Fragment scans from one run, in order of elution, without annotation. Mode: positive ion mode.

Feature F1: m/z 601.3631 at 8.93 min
(184.8848,23)
(233.1895,41)
(284.8173,21)
(333.1969,23)
(599.4265,61)
(601.3625,999)

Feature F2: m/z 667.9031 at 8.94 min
(89.0604,335)
(121.0666,378)
(133.0826,313)
(233.1894,999)
(234.1922,268)
(240.2652,380)
(277.2147,845)
(287.1398,259)
(407.2038,240)
(524.5041,639)
(537.3406,453)
(581.3594,262)
(599.4313,484)
(625.3943,722)
(638.3978,346)
(638.8848,233)
(666.3818,341)
(667.9012,240)

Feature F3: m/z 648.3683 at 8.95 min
(121.0635,30)
(147.0788,15)
(165.0905,18)
(233.1896,69)
(266.2828,16)
(271.1560,15)
(277.2160,47)
(407.2036,15)
(493.3131,19)
(537.3382,22)
(581.3688,22)
(582.3706,12)
(616.8907,15)
(625.3943,54)
(626.3989,23)
(645.3868,25)
(645.8875,19)
(648.3676,999)

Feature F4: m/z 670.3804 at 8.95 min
(80.9464,18)
(121.0640,19)
(133.0827,21)
(147.0801,17)
(233.1907,71)
(277.2157,32)
(451.2222,19)
(581.3660,18)
(599.4327,33)
(607.3906,23)
(625.3895,38)
(626.3996,16)
(638.3804,23)
(638.8871,16)
(639.3945,16)
(667.4044,23)
(668.4352,18)
(670.3808,999)

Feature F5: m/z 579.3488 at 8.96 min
(121.0640,61)
(133.0867,33)
(165.0929,20)
(233.1918,39)
(277.2122,58)
(397.2678,17)
(579.3486,999)

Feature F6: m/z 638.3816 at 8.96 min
(121.0621,50)
(233.1905,74)
(277.2184,51)
(288.1119,33)
(407.2003,54)
(451.2313,48)
(581.3718,45)
(599.4288,41)
(625.3799,41)
(635.1462,84)
(636.3760,39)
(638.3818,999)

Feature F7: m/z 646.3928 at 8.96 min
(121.0661,370)
(133.0878,165)
(135.1200,145)
(165.0947,141)
(233.1885,999)
(266.2881,361)
(277.2177,712)
(278.2133,218)
(308.3084,150)
(407.2084,219)
(451.2309,210)
(493.3138,314)
(537.3362,410)
(581.3633,695)
(616.3653,215)
(616.8889,160)
(625.3885,730)
(626.3945,239)

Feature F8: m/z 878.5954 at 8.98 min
(254.2108,20)
(255.2154,14)
(298.2388,7)
(299.2416,6)
(675.4504,6)
(857.6140,7)
(858.6231,7)
(878.5956,999)

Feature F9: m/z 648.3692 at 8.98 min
(121.0644,19)
(133.0853,34)
(147.0791,26)
(165.0883,28)
(177.1134,27)
(233.1894,69)
(266.2825,28)
(277.2129,34)
(308.3002,33)
(407.1993,27)
(449.2889,24)
(519.3289,22)
(537.3367,34)
(581.3661,24)
(582.3779,16)
(616.3848,22)
(625.3865,38)
(648.3683,999)

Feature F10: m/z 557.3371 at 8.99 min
(80.9508,39)
(184.8862,49)
(236.2325,33)
(277.2158,34)
(507.2941,31)
(557.3361,999)

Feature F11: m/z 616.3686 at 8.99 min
(121.0631,80)
(133.0825,120)
(269.9404,100)
(292.9242,65)
(331.9508,123)
(351.9583,67)
(353.9646,68)
(393.9684,226)
(395.9667,67)
(413.9743,141)
(415.9739,120)
(455.9877,165)
(457.9824,80)
(475.9933,179)
(477.9888,294)
(540.0056,567)
(558.0197,214)
(616.3693,999)

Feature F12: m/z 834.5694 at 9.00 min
(254.2110,15)
(255.2143,9)
(814.5847,5)
(834.5695,999)

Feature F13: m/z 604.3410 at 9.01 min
(121.0636,21)
(233.1906,57)
(277.2156,27)
(403.2518,9)
(407.2021,10)
(449.2884,18)
(475.3042,12)
(493.3168,27)
(519.3340,10)
(537.3389,35)
(538.3445,15)
(563.3627,14)
(572.8639,9)
(581.3679,48)
(582.3719,14)
(601.3604,24)
(601.8608,12)
(604.3405,999)

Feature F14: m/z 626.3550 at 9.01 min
(222.8802,19)
(233.1880,37)
(277.2141,29)
(355.0685,27)
(393.9745,24)
(457.9916,22)
(476.9980,29)
(477.9882,39)
(478.9923,30)
(540.0133,28)
(541.0106,110)
(542.0059,29)
(559.0229,50)
(581.3584,23)
(622.0234,51)
(623.0307,999)
(624.0363,286)
(626.3558,689)

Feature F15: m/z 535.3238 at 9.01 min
(121.0660,53)
(133.0875,46)
(184.8915,66)
(233.1871,76)
(281.2943,51)
(282.2839,122)
(305.1325,44)
(346.7892,46)
(361.1930,72)
(417.2553,73)
(495.2992,999)
(496.3004,292)
(535.3233,890)

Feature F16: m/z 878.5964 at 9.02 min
(164.9208,9)
(175.1314,9)
(254.2087,23)
(255.2148,18)
(858.6285,6)
(874.5755,8)
(878.5956,999)

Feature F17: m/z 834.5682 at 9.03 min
(184.0725,6)
(254.2103,15)
(255.2159,8)
(298.2372,6)
(361.2371,7)
(631.4209,5)
(834.5698,999)

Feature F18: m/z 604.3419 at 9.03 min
(91.0560,19)
(121.0658,30)
(177.1101,20)
(233.1914,73)
(277.2162,19)
(451.2286,18)
(493.3030,17)
(537.3380,17)
(581.3643,32)
(582.3716,18)
(604.3407,999)

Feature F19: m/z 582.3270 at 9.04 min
(121.0637,20)
(135.0797,14)
(164.9202,29)
(233.1893,40)
(299.1370,19)
(397.2631,14)
(400.2894,11)
(407.2052,11)
(449.2820,28)
(450.2921,14)
(493.3232,29)
(494.3175,15)
(537.3365,39)
(538.3491,12)
(579.3519,29)
(579.8531,11)
(580.3551,11)
(582.3277,999)

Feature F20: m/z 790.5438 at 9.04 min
(254.2108,13)
(255.2149,10)
(790.5435,999)

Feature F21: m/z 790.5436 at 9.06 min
(254.2078,6)
(255.2135,9)
(790.5433,999)

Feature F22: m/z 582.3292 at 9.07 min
(164.9207,89)
(449.2927,55)
(493.3074,92)
(537.3297,82)
(538.3422,43)
(558.0219,54)
(579.8468,36)
(582.3261,999)

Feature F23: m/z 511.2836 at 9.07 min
(142.9379,999)
(160.9473,47)
(256.2620,53)
(283.2594,47)
(302.8018,47)

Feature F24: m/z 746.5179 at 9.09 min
(746.5170,999)

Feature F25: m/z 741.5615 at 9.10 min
(133.0853,27)
(164.9204,30)
(233.1754,31)
(254.2109,999)
(255.2136,211)
(298.2383,228)
(342.2631,29)
(386.2924,33)
(430.2405,39)
(488.2778,59)
(542.3182,27)
(542.3700,217)
(543.3714,81)
(612.4144,44)
(613.4106,40)
(724.5343,271)
(725.5405,96)
(726.5396,47)

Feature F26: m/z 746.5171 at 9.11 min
(89.0593,6)
(148.0036,7)
(254.2095,6)
(255.2144,5)
(488.2809,6)
(746.5170,999)

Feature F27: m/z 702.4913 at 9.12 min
(449.2892,6)
(702.4911,999)

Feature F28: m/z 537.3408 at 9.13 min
(142.9358,26)
(184.8908,34)
(215.0876,15)
(282.2780,111)
(299.3040,16)
(361.2330,18)
(537.3392,999)

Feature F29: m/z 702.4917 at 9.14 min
(449.2863,6)
(702.4911,999)

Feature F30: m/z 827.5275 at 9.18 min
(340.3204,20)
(566.5447,19)
(824.5828,32)
(827.5279,999)

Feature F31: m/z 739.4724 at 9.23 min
(80.9498,15)
(81.0294,13)
(102.0698,14)
(133.0850,29)
(164.9182,35)
(184.8907,12)
(210.1171,14)
(313.1902,11)
(339.1722,12)
(399.2835,13)
(414.3012,23)
(488.2779,20)
(736.5385,141)
(737.5347,94)
(739.4756,999)

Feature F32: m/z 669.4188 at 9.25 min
(177.1156,20)
(184.8906,17)
(309.2629,16)
(337.2530,24)
(355.2669,78)
(357.2770,52)
(427.3099,25)
(667.4604,18)
(669.4179,999)

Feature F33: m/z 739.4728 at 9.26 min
(89.0603,39)
(117.0904,42)
(133.0820,36)
(164.9214,41)
(184.8879,39)
(414.2962,85)
(427.3165,48)
(669.4219,37)
(736.5274,257)
(737.5344,173)
(739.4728,999)

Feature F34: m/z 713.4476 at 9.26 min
(164.9210,27)
(177.1091,25)
(250.2511,28)
(262.2522,246)
(263.2527,36)
(269.1999,28)
(280.2584,26)
(427.3189,30)
(433.0449,29)
(435.0388,26)
(504.4731,30)
(516.4721,50)
(517.4926,28)
(535.4989,25)
(710.1664,110)
(710.7545,73)
(711.7551,64)
(713.4451,999)

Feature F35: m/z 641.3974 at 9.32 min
(183.1740,61)
(184.8891,53)
(254.2105,999)
(255.2149,220)
(388.1878,105)
(389.1959,31)

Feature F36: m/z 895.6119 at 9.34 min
(227.2030,51)
(228.2010,31)
(277.2159,6)
(717.4979,10)
(718.4969,8)
(858.4292,9)
(891.6675,7)
(892.5984,7)
(892.6640,8)
(895.6120,999)

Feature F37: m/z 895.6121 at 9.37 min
(227.2015,41)
(278.2178,30)
(720.5222,23)
(895.6125,999)

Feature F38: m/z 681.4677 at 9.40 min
(117.0925,65)
(121.0986,54)
(142.9385,115)
(262.2558,69)
(280.2639,97)
(312.2921,100)
(538.5184,651)
(539.5174,204)
(540.5336,51)
(646.6140,49)
(664.6273,151)
(665.6190,85)
(679.4347,57)
(679.5466,70)
(681.4697,999)

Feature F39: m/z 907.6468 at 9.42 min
(266.2939,20)
(281.0429,19)
(308.3053,50)
(309.2819,39)
(310.2816,57)
(905.6236,22)
(907.6477,999)

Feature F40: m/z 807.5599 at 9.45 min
(184.0713,12)
(227.1980,23)
(228.2056,13)
(256.8202,8)
(729.4567,7)
(804.5155,7)
(804.5535,10)
(804.6005,10)
(807.5598,999)

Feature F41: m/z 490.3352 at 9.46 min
(165.0905,19)
(184.8907,16)
(208.0416,168)
(209.0472,32)
(277.2235,16)
(490.3356,999)

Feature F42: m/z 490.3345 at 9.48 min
(208.0412,146)
(487.3529,28)
(490.3359,999)

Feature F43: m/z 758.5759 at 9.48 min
(101.0688,39)
(209.1168,36)
(227.1999,999)
(228.2035,164)
(233.1924,68)
(244.1703,43)
(277.2143,78)
(476.2736,125)
(477.2777,51)
(645.5393,27)
(719.5276,81)
(720.5206,48)
(756.5060,131)
(758.5759,173)

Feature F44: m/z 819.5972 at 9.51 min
(208.8894,15)
(308.3049,35)
(309.2796,17)
(310.2856,20)
(413.2910,20)
(645.5469,15)
(738.5470,22)
(816.5545,16)
(817.5830,48)
(819.5933,999)

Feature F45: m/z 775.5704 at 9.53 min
(309.2778,13)
(310.2882,12)
(413.1978,9)
(415.3279,10)
(431.2068,9)
(646.5398,7)
(676.5246,7)
(694.5170,24)
(719.5207,25)
(720.5172,7)
(731.4570,11)
(773.5479,7)
(775.5685,999)

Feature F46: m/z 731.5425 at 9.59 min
(258.0440,20)
(337.2614,26)
(412.2841,49)
(413.2900,26)
(436.2818,31)
(455.2981,19)
(671.4703,24)
(673.5040,20)
(674.4962,20)
(716.5219,67)
(717.5192,33)
(729.3958,20)
(729.5282,51)
(731.5427,999)

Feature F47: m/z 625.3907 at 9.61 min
(227.1996,49)
(289.9424,12)
(331.9562,16)
(351.9612,11)
(393.9701,26)
(413.9760,20)
(415.9719,18)
(455.9890,24)
(457.9801,10)
(475.9928,28)
(477.9901,39)
(540.0049,119)
(541.0112,21)
(558.0159,43)
(559.0178,10)
(622.0282,999)
(623.0308,240)
(625.3913,169)

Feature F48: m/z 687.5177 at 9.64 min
(299.2522,25)
(355.2628,82)
(357.2751,65)
(625.4133,35)
(626.4171,67)
(685.3814,27)
(685.5009,26)
(687.5170,999)

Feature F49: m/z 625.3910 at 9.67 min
(289.9401,12)
(331.9533,19)
(351.9592,13)
(393.9711,27)
(413.9775,23)
(415.9761,17)
(455.9854,27)
(457.9852,11)
(475.9952,25)
(477.9882,55)
(478.9876,12)
(540.0067,132)
(541.0089,24)
(558.0147,45)
(622.0283,999)
(623.0308,255)
(625.3917,176)

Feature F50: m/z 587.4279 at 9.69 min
(266.2871,19)
(284.2956,28)
(285.3001,9)
(388.2636,6)
(389.2296,8)
(475.3046,11)
(548.5406,45)
(549.5328,20)
(558.0118,7)
(566.5399,7)
(567.5466,10)
(584.3780,15)
(585.4589,6)
(587.4264,999)

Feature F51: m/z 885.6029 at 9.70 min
(306.2515,28)
(723.4891,35)
(882.6735,31)
(885.6085,999)

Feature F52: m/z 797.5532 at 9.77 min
(175.1326,13)
(196.8635,12)
(277.2176,19)
(683.3758,11)
(794.5793,19)
(797.5543,999)

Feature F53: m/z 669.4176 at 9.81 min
(264.2730,9)
(313.1799,90)
(333.1999,9)
(553.3890,113)
(554.3952,22)
(555.3943,12)
(665.5048,15)
(666.5032,20)
(667.5031,15)
(669.4186,999)

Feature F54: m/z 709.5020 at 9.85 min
(158.0820,12)
(161.1306,8)
(184.0927,6)
(215.1812,9)
(243.2099,6)
(304.1859,6)
(321.2585,21)
(339.2652,27)
(414.3010,113)
(454.2971,21)
(455.2902,10)
(503.3029,7)
(588.4166,11)
(706.5209,17)
(707.1614,19)
(707.4692,7)
(707.5452,7)
(709.5012,999)

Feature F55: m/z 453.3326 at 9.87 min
(187.0361,999)
(188.0377,90)
(450.2907,272)
(451.2921,90)
(453.3339,120)

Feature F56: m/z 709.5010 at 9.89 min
(133.0846,55)
(201.1647,27)
(321.2520,45)
(339.2755,54)
(414.3016,239)
(415.3000,31)
(454.2967,63)
(489.3042,27)
(569.3830,315)
(570.3874,165)
(707.1704,85)
(707.4379,31)
(707.5234,36)
(709.5014,999)

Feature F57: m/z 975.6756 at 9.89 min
(307.2617,23)
(308.2676,18)
(569.3839,23)
(971.7303,12)
(972.7263,10)
(975.6727,999)

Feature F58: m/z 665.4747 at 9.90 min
(128.0308,10)
(164.9182,7)
(264.2689,15)
(277.2133,15)
(282.2803,12)
(284.8157,10)
(334.2356,12)
(421.2735,28)
(553.3478,8)
(558.4452,9)
(576.4622,32)
(577.4734,14)
(627.4246,9)
(645.4971,15)
(662.5009,18)
(663.4929,276)
(663.9391,15)
(665.4747,999)

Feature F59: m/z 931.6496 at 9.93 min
(277.2146,9)
(307.2614,27)
(308.2666,17)
(927.7003,12)
(928.7211,8)
(931.6485,999)

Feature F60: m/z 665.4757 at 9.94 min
(133.0831,66)
(165.0890,45)
(233.1886,77)
(264.2712,64)
(277.2155,35)
(421.2669,73)
(422.2758,74)
(627.4352,111)
(629.4731,71)
(645.4906,53)
(663.4916,459)
(663.9326,47)
(665.4767,999)

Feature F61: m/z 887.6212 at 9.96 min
(277.2152,5)
(307.2624,31)
(308.2658,19)
(883.6713,6)
(884.6844,8)
(887.6218,999)

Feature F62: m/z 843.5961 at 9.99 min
(307.2618,20)
(308.2650,16)
(675.4973,6)
(677.5129,5)
(843.5946,999)

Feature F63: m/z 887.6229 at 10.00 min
(233.1929,6)
(278.2141,6)
(302.8137,5)
(307.2645,25)
(308.2665,15)
(471.3445,11)
(824.4985,7)
(883.6664,12)
(884.6645,8)
(885.5862,5)
(887.6207,999)

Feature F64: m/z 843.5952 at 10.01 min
(307.2629,21)
(308.2657,14)
(677.5134,8)
(843.5953,999)

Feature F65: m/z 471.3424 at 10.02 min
(133.0231,999)
(134.0262,44)
(165.0913,31)
(206.0822,36)
(383.2918,119)
(471.3377,505)

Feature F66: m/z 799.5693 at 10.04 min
(307.2625,13)
(308.2676,9)
(635.4668,6)
(799.5692,999)

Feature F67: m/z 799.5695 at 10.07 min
(307.2648,7)
(308.2657,8)
(635.4633,14)
(636.4723,8)
(799.5693,999)

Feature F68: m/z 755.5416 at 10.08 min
(308.2668,8)
(471.3408,8)
(635.4633,7)
(636.4635,5)
(755.5425,999)

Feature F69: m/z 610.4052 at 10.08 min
(133.0232,70)
(159.9713,62)
(264.2672,89)
(266.2791,48)
(284.2946,95)
(471.3383,209)
(497.3444,44)
(594.5190,56)
(607.5168,52)
(608.5034,44)
(610.4059,999)

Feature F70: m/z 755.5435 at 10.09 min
(308.2661,5)
(635.4657,6)
(755.5436,999)

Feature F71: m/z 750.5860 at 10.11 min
(89.0568,45)
(95.0856,35)
(137.1298,39)
(165.0927,39)
(233.1899,52)
(277.2146,59)
(307.2626,999)
(308.2676,243)
(359.2070,44)
(635.4630,226)
(636.4665,89)
(669.4075,45)
(694.5770,37)
(695.5150,41)
(717.5142,69)
(747.4490,45)
(747.5270,39)
(750.5840,93)

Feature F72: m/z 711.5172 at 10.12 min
(710.7525,23)
(711.3361,6)
(711.5173,999)
(711.7587,13)

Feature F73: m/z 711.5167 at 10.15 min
(710.7554,11)
(711.5166,999)

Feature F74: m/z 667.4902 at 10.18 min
(370.1836,9)
(667.4910,999)

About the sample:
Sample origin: Homo sapiens
Acquired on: maXis
Study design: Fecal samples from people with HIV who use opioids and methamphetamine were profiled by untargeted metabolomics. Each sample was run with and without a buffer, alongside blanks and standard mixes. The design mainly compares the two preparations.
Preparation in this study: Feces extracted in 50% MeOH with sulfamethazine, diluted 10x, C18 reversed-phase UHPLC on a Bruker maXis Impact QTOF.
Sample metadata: material: feces; extract: 50% methanol; method: C18 RP-UHPLC, Bruker maXis Impact; treatment: with buffer; clinical group: HIV infection with opioid and methamphetamine addiction
Title: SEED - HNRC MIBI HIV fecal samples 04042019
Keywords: CMI, SEED, HIV, fecal, Human
MassIVE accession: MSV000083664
